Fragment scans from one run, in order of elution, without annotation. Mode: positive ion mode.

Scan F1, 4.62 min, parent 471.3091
84.0843 5
89.0578 5
119.0842 13
121.0976 6
123.1180 12
133.0871 8
145.1034 5
145.8509 5
158.1180 14
159.1207 10
161.1292 6
171.1166 7
177.1123 6
184.1705 7
185.1347 5
188.1503 5
191.0701 7
247.0211 5
301.1599 9
324.2137 6
331.1938 7
371.2196 15
437.2635 7
453.3088 7
469.1792 9
469.2470 13
469.3458 7
471.3065 100

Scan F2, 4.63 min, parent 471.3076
89.0598 16
124.0809 21
133.0851 21
158.1165 15
174.0740 9
177.1091 12
188.1067 11
191.0797 9
196.0888 10
199.1502 10
202.1059 9
232.1360 12
233.0682 10
243.1535 16
269.1912 9
303.0502 18
324.2171 9
331.1886 11
355.2577 10
367.1345 9
371.2168 17
407.3194 9
453.2947 13
455.3362 9
468.2791 15
469.2147 18
469.3276 22
471.3082 100

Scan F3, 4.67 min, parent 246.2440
106.0890 14
107.0878 6
121.0604 4
124.0860 4
151.0223 6
160.0657 4
166.1224 7
177.0206 4
180.0700 4
181.0291 5
199.1183 7
202.0845 6
218.0409 6
224.1807 6
227.1850 6
228.2289 4
231.0614 7
236.0659 4
246.2476 100

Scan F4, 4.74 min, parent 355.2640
81.0690 6
119.0883 4
129.0682 6
145.1018 6
157.1008 6
161.1284 5
183.1154 4
193.0858 5
199.1512 6
201.1583 6
213.1672 7
215.1830 8
227.1857 7
235.1700 5
243.0654 7
247.1562 5
261.1833 12
275.1987 5
282.1159 11
289.2211 5
295.2462 5
312.1879 5
316.9381 4
324.2064 4
334.1157 4
338.2931 6
353.2296 9
355.2616 100

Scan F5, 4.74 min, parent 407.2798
93.0673 13
121.1014 17
123.0804 19
137.0459 17
143.0789 21
147.1168 19
159.1175 17
198.1324 17
199.1463 25
209.1326 21
225.1627 17
229.1657 23
293.2269 20
307.2578 16
309.2223 16
325.2542 18
335.2360 26
339.2190 22
353.2468 75
354.2516 17
371.2606 100
372.2738 16
387.2541 24
388.2514 17
389.2703 87
390.2745 64
405.2314 27
405.3206 22

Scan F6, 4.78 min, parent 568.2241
147.0388 6
307.1339 5
315.1714 5
342.1288 6
355.2693 7
371.2516 6
393.2155 36
394.2164 9
411.2252 61
412.2281 19
413.2262 5
429.2321 27
430.2300 8
447.2395 19
448.2459 9
465.2486 16
509.1877 17
510.1958 6
527.1993 71
528.2013 16
545.0695 6
545.2104 100
546.2086 29
547.2114 6
565.2996 6
565.3468 9
565.7666 5
566.3586 5

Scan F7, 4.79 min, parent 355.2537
105.0695 3
119.0828 3
123.0805 3
133.1032 6
159.1190 6
169.1001 2
171.1183 2
173.1337 5
185.1325 5
199.1453 3
203.0994 3
213.1637 7
215.1463 3
229.1586 3
254.2064 3
267.7838 3
287.1174 5
300.2140 2
301.2149 2
301.2404 3
305.1291 4
313.3123 2
332.0624 3
332.2248 3
338.2577 3
339.2919 2
353.2351 7
355.2487 100

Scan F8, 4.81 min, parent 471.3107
84.0792 20
102.0895 41
110.0722 22
121.1009 35
123.0784 20
123.1154 25
130.0770 20
145.1016 27
147.1157 19
158.1170 32
159.1175 28
161.1326 25
163.1468 24
177.1303 22
187.0774 19
187.1501 20
189.1620 25
201.1684 20
217.1610 18
233.1512 21
269.1869 31
377.1585 24
427.2421 19
453.2981 25
462.2711 32
468.3113 39
469.3347 29
471.3083 100

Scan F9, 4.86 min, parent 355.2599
97.0661 5
107.0849 4
121.0960 5
144.0914 6
145.1044 9
157.1006 4
159.1186 8
167.1115 4
173.1344 4
191.1038 4
193.1224 6
203.1165 4
213.1342 4
213.1676 5
227.1777 10
245.1520 7
251.0899 5
263.1994 4
268.1325 4
299.1928 5
304.1343 4
305.1304 6
308.1568 5
322.1592 4
329.2233 4
353.2333 64
353.2965 6
355.2547 100

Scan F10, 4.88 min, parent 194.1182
84.9933 7
101.0938 15
116.9606 21
134.9780 6
135.0421 24
135.1220 9
145.0253 7
149.1268 9
164.9932 16
172.1572 13
177.0927 9
177.1311 11
194.1198 100

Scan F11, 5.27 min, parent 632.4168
111.0251 7
135.0845 12
161.1350 15
169.0914 7
171.1146 8
177.0912 7
187.1527 8
213.1546 8
273.0805 8
355.2641 14
362.2720 9
391.2867 10
429.2256 9
430.2367 15
447.2455 25
448.2270 10
449.2023 8
450.2332 10
465.2577 10
589.2639 7
594.2894 8
605.3997 8
613.4170 7
614.4012 10
614.9102 8
623.4152 8
623.9207 8
632.4146 100

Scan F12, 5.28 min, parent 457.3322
84.0808 16
105.0686 23
109.1003 16
119.0852 22
121.1017 42
123.1116 22
133.0638 15
133.1021 23
135.1141 16
145.1016 26
147.1178 24
159.1182 35
161.1335 23
189.1675 21
199.1495 22
201.1652 17
205.1574 30
219.1723 17
221.1893 20
237.1493 19
337.1809 40
375.2304 15
405.2534 17
439.3273 27
440.3190 33
455.2925 16
455.3475 23
457.3296 100

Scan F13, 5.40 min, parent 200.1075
117.9475 4
159.9448 8
165.1137 5
177.9648 7
184.0482 6
185.1238 11
188.1257 9
196.9826 14
198.0827 9
200.1108 100

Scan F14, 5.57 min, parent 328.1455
117.0589 11
149.1322 11
177.0549 8
200.1485 8
200.1844 8
202.0972 8
203.1144 12
215.1097 14
219.0278 8
233.0982 9
238.1115 21
239.1292 16
257.1201 12
258.1196 10
263.2391 8
268.1258 26
275.1288 21
275.1906 15
277.1298 10
296.1321 12
297.2205 8
298.1325 63
305.0629 9
310.1310 37
311.1352 17
316.7018 9
317.1501 9
328.1442 100

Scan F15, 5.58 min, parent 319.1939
97.9879 14
131.0834 14
139.0147 14
149.0979 21
155.0544 16
165.0875 22
191.1062 21
193.1169 22
204.0929 17
212.1184 19
216.1341 27
228.1112 17
232.0772 14
233.0916 18
246.7801 19
265.0869 17
279.1246 17
283.0967 18
284.1807 15
295.1667 31
296.1549 18
301.1783 33
302.1577 15
303.1659 16
303.6733 27
304.1717 28
306.1717 100
306.6805 61

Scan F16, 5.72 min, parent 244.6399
83.0828 11
117.0672 10
120.0955 8
129.0705 11
157.1030 12
161.0744 13
170.1103 13
172.0977 13
183.1125 7
187.1469 11
198.0690 13
198.1252 12
203.0992 14
211.1644 24
214.1159 15
215.1177 13
224.1240 46
225.0199 10
226.1794 22
227.1100 11
228.1229 9
233.0874 14
233.1303 100
242.1377 72
242.8491 8
243.0820 15
243.1250 12

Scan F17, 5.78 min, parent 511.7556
83.0843 7
85.0249 8
104.1056 10
109.1027 7
136.0777 10
150.0367 7
156.0863 7
201.0069 12
207.1360 12
246.1207 8
261.0288 11
279.0403 13
280.0597 8
429.1956 8
429.2264 7
451.9716 7
465.2536 8
473.3212 8
481.0791 17
482.0828 9
493.2574 7
500.2476 100
500.7487 77
501.2465 16
502.2708 14
509.2581 11
509.3064 13
511.7630 14

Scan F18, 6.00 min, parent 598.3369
133.1044 7
147.0651 10
155.0879 5
162.0561 98
190.0503 37
208.0613 100
209.0655 10
354.2598 8
355.2721 7
371.2595 6
373.2823 6
389.2647 8
443.2749 5
457.2544 6
458.2609 5
475.9176 6
483.2922 6
516.2742 5
530.2803 6
544.2615 5
547.2961 14
565.3057 6
566.3234 6
575.2860 22
576.2901 5
578.3297 8
581.3201 7
596.2953 7

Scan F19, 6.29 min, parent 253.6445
81.0678 34
88.0500 34
93.0723 34
113.9621 27
118.0742 26
119.0130 23
155.0013 38
161.1346 42
171.0966 44
176.1537 53
196.1682 45
201.1125 52
206.1095 41
215.1200 45
217.0732 29
220.1683 47
224.1284 36
226.1434 36
229.0511 42
232.1261 23
233.1345 100
238.2211 26
239.1403 27
239.2468 34
240.0519 45
241.1106 37
244.1276 29
252.1248 38

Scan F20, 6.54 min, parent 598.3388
105.0702 5
129.1058 3
146.0628 5
158.0492 3
162.0564 70
163.0587 6
173.1352 3
185.1140 4
190.0486 15
199.1498 4
208.0618 100
214.1548 4
241.1987 3
245.1516 4
299.2568 7
335.2610 4
337.2528 6
355.2653 48
356.2683 10
373.2704 4
413.2729 3
513.2866 4
562.3123 9
563.3193 4
575.3370 6
580.3317 8
581.3431 4
595.3576 3

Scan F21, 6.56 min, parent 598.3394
135.1138 3
146.0575 5
159.1193 4
162.0565 39
163.0605 5
190.0504 18
191.0556 4
208.0615 100
209.0643 14
245.1526 5
255.1056 2
269.1026 4
299.2610 7
304.0817 3
355.2659 36
356.2671 8
373.3042 2
389.2702 3
437.1814 2
529.3207 3
562.3445 3
580.3322 5
581.3286 3
594.6624 2
594.8290 3
596.3643 4
596.4593 4
598.3425 6

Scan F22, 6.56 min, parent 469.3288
88.0439 3
106.0487 5
107.0865 4
109.1005 4
111.0800 6
120.0875 3
125.0005 7
135.1135 4
145.0994 4
155.0106 5
159.1170 4
163.1488 6
184.0751 100
185.0784 6
187.1544 4
189.1665 4
233.1630 6
285.2427 36
286.2503 8
299.2536 4
365.2014 7
411.2916 7
423.3222 3
451.3215 12
452.2426 5
453.3257 4
466.3539 4
467.3343 4

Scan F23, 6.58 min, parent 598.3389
119.0883 5
162.0542 56
163.0595 8
190.0531 20
192.0569 6
192.9252 5
204.1623 5
208.0607 100
209.0696 8
271.0671 4
281.0494 4
299.2555 5
331.2208 4
337.2617 5
355.2619 38
356.2620 12
373.0259 4
441.7767 5
545.2911 4
562.3094 5
567.2830 5
572.2648 4
575.3191 4
580.3155 6
595.3248 5
596.2426 4
596.3678 4
596.4070 4

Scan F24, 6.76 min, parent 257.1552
94.0715 9
107.0862 11
133.0985 8
156.0726 8
161.0697 9
161.1360 18
184.0927 9
196.0972 9
203.1474 10
206.1138 9
207.1293 12
215.1196 12
224.1297 8
225.1320 65
226.1334 12
233.1292 100
234.0996 10
234.1387 68
237.1412 21
239.1437 12
243.1408 26
245.1412 22
246.1508 47
247.1486 11
248.1459 14
249.0847 8
251.7310 8
255.1490 10

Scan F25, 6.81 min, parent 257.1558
81.0689 17
95.0860 22
107.0832 17
138.0621 12
144.0618 15
147.1200 19
157.0747 11
158.0765 16
163.1599 11
168.0992 11
178.0920 11
181.0522 13
183.1252 13
187.0473 11
189.0421 11
197.1040 11
207.1303 15
216.1278 20
225.1351 99
233.1302 37
234.1403 100
236.8661 15
237.1403 14
243.1464 23
246.1512 81
247.0958 11
253.1005 15
255.1514 14

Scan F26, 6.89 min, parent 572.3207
95.0843 5
122.0591 14
133.0988 5
140.0680 5
158.0503 5
158.0825 34
176.0935 15
220.0417 8
276.0794 5
294.0764 11
299.2589 69
300.2588 12
301.2530 6
421.1200 5
435.1691 5
440.2779 5
500.2713 7
518.2851 63
519.2916 20
520.2924 7
536.2941 13
537.3027 6
554.3021 12
569.2747 7
570.3019 8
570.3414 8
570.4026 9
572.3196 100

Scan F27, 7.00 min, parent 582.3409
84.0801 5
145.1020 5
146.0608 37
147.0618 5
161.1315 5
174.0546 25
184.0690 5
192.0660 100
193.0729 7
199.1528 4
239.1809 4
245.0993 4
337.2597 4
354.1134 3
355.2622 45
356.2740 9
373.2732 5
417.2369 3
479.2852 6
492.2651 3
539.2158 3
546.3433 4
561.3047 6
562.3422 4
564.3110 4
579.3469 8
580.4030 4
582.3467 7

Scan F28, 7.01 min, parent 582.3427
95.0849 5
119.0844 8
121.0999 5
132.0470 7
138.0946 9
146.0606 67
147.0641 10
174.0560 34
184.0719 5
192.0655 100
193.0725 18
237.0949 5
245.1523 6
260.0451 5
273.1786 5
299.2646 7
306.0687 6
337.2578 15
353.6862 6
355.2639 43
356.2686 6
462.2700 6
517.3213 6
533.3283 5
551.3524 6
564.3226 6
579.2533 5
579.3826 7

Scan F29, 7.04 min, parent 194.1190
89.0599 8
91.0567 13
135.0444 6
154.9689 13
177.1016 6
179.1029 12
194.1206 100

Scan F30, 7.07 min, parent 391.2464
95.0846 3
107.0792 3
134.0267 3
145.0666 3
149.1070 3
150.1347 3
172.9219 3
188.0856 5
210.9639 3
236.1694 2
239.2345 3
245.1258 2
255.0915 2
319.2001 3
320.6669 4
321.1310 4
331.0371 3
333.6810 3
345.1715 4
347.0815 3
347.1974 3
347.7158 3
353.2001 3
371.2275 4
376.1836 3
389.2377 10
389.3514 4
391.2456 100

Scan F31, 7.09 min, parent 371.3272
85.0269 14
98.9743 16
115.9288 17
133.0657 13
155.0851 34
178.1137 13
207.1232 14
223.1812 15
240.2661 24
266.2858 15
291.2918 14
293.3038 23
310.2871 22
318.2824 15
323.3126 20
324.2965 37
334.3363 17
336.2874 37
337.2807 17
347.1959 24
351.2571 24
352.2545 15
355.2851 17
356.2048 16
359.2137 26
369.2531 32
369.3538 34
371.3237 100

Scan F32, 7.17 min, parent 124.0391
122.0444 4
124.0395 100

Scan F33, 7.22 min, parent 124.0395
81.9087 4
124.0397 100

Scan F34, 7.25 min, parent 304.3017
91.0534 19
104.1004 1
123.1161 2
130.9978 1
147.0424 2
149.0123 1
158.0429 2
172.0646 2
180.9499 1
184.0733 6
211.2018 2
212.2406 13
213.2439 2
227.1504 2
233.1417 2
243.0869 2
254.2846 5
259.1295 2
265.2105 2
266.2881 2
271.0846 2
284.2957 19
285.2934 3
287.1806 2
295.1835 2
296.1626 2
302.3052 18
304.3003 100

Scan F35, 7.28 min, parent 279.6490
86.0875 21
95.0859 21
104.1030 30
107.0871 15
132.1077 16
136.9342 34
149.1206 20
154.9413 15
166.0658 23
167.0477 41
180.9547 14
181.0309 18
183.0976 16
184.0760 100
203.1011 15
205.0149 14
223.1076 18
228.9763 22
232.1434 23
233.1909 21
240.1042 25
251.0760 23
255.7239 22
260.1109 17
263.2402 27
268.1480 17

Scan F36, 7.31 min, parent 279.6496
82.9417 29
83.0867 37
97.0670 33
99.0835 47
104.1049 65
107.0857 33
109.0957 34
123.0807 33
135.1188 67
136.9332 32
158.0437 41
159.0124 39
164.0214 34
167.0989 37
172.9494 41
180.9114 37
181.9908 30
184.0761 100
210.9418 33
210.9686 61
216.1475 37
217.1293 32
224.0946 32
240.0974 66
241.1064 32
259.1150 37
271.1470 42
278.1444 72

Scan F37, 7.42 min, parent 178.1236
95.0663 8
116.9901 11
119.0511 17
123.1160 5
167.1021 10
178.1213 100

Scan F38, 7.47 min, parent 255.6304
95.0461 57
149.1318 57
154.9430 100
161.9641 40
164.9859 40
182.0939 51
193.1913 51
211.1647 47
219.2098 40
228.9936 62
229.1369 34
233.1193 62
237.2230 45
238.2201 38
240.1453 51
244.9491 45
246.9968 38
254.0452 81

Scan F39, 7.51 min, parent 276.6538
81.0017 51
81.0738 100
95.0814 43
99.0850 76
105.1136 51
109.1014 84
152.9064 73
154.9420 73
158.0412 81
164.0724 59
167.0446 68
170.9188 89
180.9526 51
184.0785 70
188.9286 65
195.9973 65
216.1410 57
219.0654 59
221.2288 57
223.1188 68
226.9552 62
229.9805 49
230.0955 46
254.8495 62
256.0050 89
267.2714 59
273.0084 68
275.1507 65

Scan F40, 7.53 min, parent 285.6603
85.0633 13
97.0988 18
112.9870 10
163.0130 10
165.0915 12
184.0708 17
185.0709 10
201.1051 9
210.9738 9
228.9785 12
239.2374 11
240.1042 19
245.1446 11
255.7946 13
265.1382 17
265.2280 10
267.2385 11
267.7734 13
267.8904 9
268.0510 13
274.1399 15
276.7438 13
276.8475 27
276.8817 13
277.1571 100
278.0500 9
281.8804 12

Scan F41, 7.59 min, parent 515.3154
86.0952 10
104.1070 49
105.1087 2
136.9301 2
146.9828 13
147.1145 1
163.0170 2
176.9928 1
180.9611 2
184.0747 3
198.9717 2
228.9801 2
278.9346 2
313.2762 16
314.2801 5
449.1925 3
459.2486 100
460.2542 21
461.2515 3
467.2118 2
478.3345 5
479.3294 4
485.7809 2
495.8107 3
496.3279 1
496.8209 2
513.3472 1
515.3157 39

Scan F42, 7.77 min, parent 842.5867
104.1066 6
146.9838 2
339.2938 3
340.2929 1
438.2910 2
485.2640 27
486.2666 6
487.2702 1
544.2552 2
544.3374 100
545.3404 27
546.3414 4
655.5596 2

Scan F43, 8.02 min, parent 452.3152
115.0353 67
121.0954 21
130.0675 20
135.0797 24
144.1001 22
183.1193 24
233.1924 20
241.2029 27
259.1653 35
261.1432 28
261.1967 32
270.1439 24
280.3036 94
289.1479 26
297.2454 21
298.3132 35
299.3218 24
318.2516 20
369.1616 20
370.1628 27
397.3560 26
431.6703 25
435.3108 39
436.3286 24
437.3470 91
449.2488 34
450.3269 34
450.3713 100

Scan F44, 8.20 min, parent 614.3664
102.0539 6
122.0604 12
140.0710 23
141.0757 5
158.0819 56
159.0853 7
176.0905 37
184.0741 6
220.0382 18
276.0651 6
277.0640 5
294.0761 13
341.2547 5
341.3078 98
342.3070 43
501.8260 6
542.3202 20
543.3298 7
560.3339 67
561.3375 14
578.3395 12
596.3438 18
597.3724 6
611.2861 16
611.3851 6
612.2941 8
612.3211 7
614.3685 100

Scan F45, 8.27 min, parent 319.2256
95.0850 10
107.0866 6
154.9391 8
172.1192 7
180.9624 8
184.0742 13
235.2408 5
240.1055 7
253.0995 9
258.0414 10
261.0912 6
266.0689 9
266.1706 9
267.2866 8
277.1382 14
278.1719 17
279.2348 7
282.2808 9
289.1967 14
300.0508 8
312.0284 8
315.7472 8
317.2174 5
319.2258 100

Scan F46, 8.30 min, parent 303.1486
88.0371 47
90.0436 16
104.1090 16
118.9213 39
129.0670 20
136.9299 43
154.9438 100
172.9545 44
177.1524 15
190.9659 35
201.1361 18
208.9326 15
210.9702 45
228.9806 40
247.2553 15
248.2432 18
249.2594 18
253.1005 16
260.8737 20
269.1375 16
269.7775 31
270.1471 40
285.2133 23
286.0009 25
288.9258 22
292.1465 99
299.6733 24
301.1331 40

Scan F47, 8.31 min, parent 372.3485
88.0726 16
116.0638 7
124.0472 6
167.0227 7
174.9400 11
189.1261 10
227.1356 6
239.1496 7
263.2085 7
263.2325 8
268.2509 6
292.2928 12
298.3102 12
310.3093 36
311.0635 6
311.3212 6
312.3190 6
328.2552 9
328.3221 60
329.1474 8
329.2054 7
341.7434 8
353.3976 9
365.3884 6
370.2824 10
370.3071 10
370.3355 8
372.3443 100

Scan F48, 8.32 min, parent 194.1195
135.0451 51
137.0909 5
164.9776 8
167.0217 8
177.1148 6
194.1193 100

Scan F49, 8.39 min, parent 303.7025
88.0386 32
97.9894 17
105.0718 16
109.1002 18
118.9229 25
136.9327 56
154.9428 50
159.1160 15
172.9546 16
184.0726 15
190.9654 15
192.9604 33
210.9711 15
228.9742 28
233.1564 24
240.0422 16
246.9863 25
270.1479 45
273.1649 16
279.1561 16
281.1855 27
289.6954 39
291.1694 52
292.1960 98
292.6953 100
299.6755 37
300.1765 21
301.2012 29

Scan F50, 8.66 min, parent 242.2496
112.0250 5
116.1068 3
117.0702 5
131.0000 3
149.0114 4
149.1308 6
165.1546 3
169.0191 3
187.9772 3
196.1122 28
200.0134 4
200.9700 3
204.1103 8
205.1561 3
223.1475 3
242.2506 100

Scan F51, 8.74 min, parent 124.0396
106.0260 2
124.0390 100

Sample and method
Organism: Mus musculus
Mass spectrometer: maXis
Genotype: Cd8a knockout
Method: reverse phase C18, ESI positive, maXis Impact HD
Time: 6 months
Material: feces
Treatment: normal chow diet
Antibiotics: none
Strain: C57Bl/6
Extract: ethanol-water (9:1)
Health: NASH, CD8KO
Title: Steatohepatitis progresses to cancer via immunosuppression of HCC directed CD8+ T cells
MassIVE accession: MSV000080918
